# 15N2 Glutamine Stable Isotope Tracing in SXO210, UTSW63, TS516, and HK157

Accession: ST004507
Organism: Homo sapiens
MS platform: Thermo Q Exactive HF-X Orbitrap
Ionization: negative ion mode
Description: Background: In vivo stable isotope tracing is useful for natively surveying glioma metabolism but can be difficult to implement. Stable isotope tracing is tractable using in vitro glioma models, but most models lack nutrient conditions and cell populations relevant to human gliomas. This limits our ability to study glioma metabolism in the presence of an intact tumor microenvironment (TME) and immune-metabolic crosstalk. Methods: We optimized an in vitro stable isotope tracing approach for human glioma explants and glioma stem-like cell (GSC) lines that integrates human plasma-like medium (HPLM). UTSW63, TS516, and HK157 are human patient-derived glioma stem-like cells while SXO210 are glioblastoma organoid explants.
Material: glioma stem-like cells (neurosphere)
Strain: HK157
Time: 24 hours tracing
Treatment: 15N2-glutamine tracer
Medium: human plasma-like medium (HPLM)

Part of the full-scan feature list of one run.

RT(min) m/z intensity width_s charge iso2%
1.43 846.622 4.1e4 7 - -
1.45 118.004 4.2e5 177 - -
1.45 96.970 2.0e5 43 - -
1.45 146.024 1.3e5 12 - -
1.45 194.103 1.0e5 10 - -
1.45 283.256 6.5e4 13 - -
1.45 185.006 4.8e4 9 - -
1.47 85.029 1.2e5 152 - -
1.47 385.114 8.9e4 20 - -
1.47 185.014 8.8e4 14 - -
1.47 255.310 6.5e4 17 - -
1.47 283.353 5.6e4 22 - -
1.47 283.176 5.0e4 16 - -
1.47 120.038 4.2e4 25 - -
1.49 138.019 2.9e5 9 - -
1.49 211.963 8.2e4 31 - -
1.49 150.002 7.7e4 8 - -
1.49 160.999 3.9e4 13 - -
1.51 75.009 1.6e5 23 - -
1.51 157.999 1.0e5 30 - -
1.51 212.079 7.6e4 16 - -
1.51 271.061 5.8e4 12 - -
1.51 156.955 5.7e4 16 - -
1.51 115.015 5.5e4 43 - -
1.51 185.998 5.4e4 8 - -
1.51 223.100 5.1e4 14 - -
1.51 158.970 4.7e4 17 - -
1.51 185.082 4.4e4 15 - -
1.51 155.037 4.2e4 22 - -
1.51 452.338 4.1e4 12 - -
1.51 154.966 3.9e4 17 - -
1.53 221.082 2.0e5 9 - -
1.53 110.007 1.1e5 164 - -
1.53 186.007 7.3e4 29 - -
1.53 95.025 7.3e4 23 - -
1.53 78.967 6.5e4 14 - -
1.53 136.012 5.7e4 16 - -
1.53 116.972 5.5e4 18 - -
1.53 108.983 4.8e4 20 - -
1.53 313.078 4.6e4 9 - -
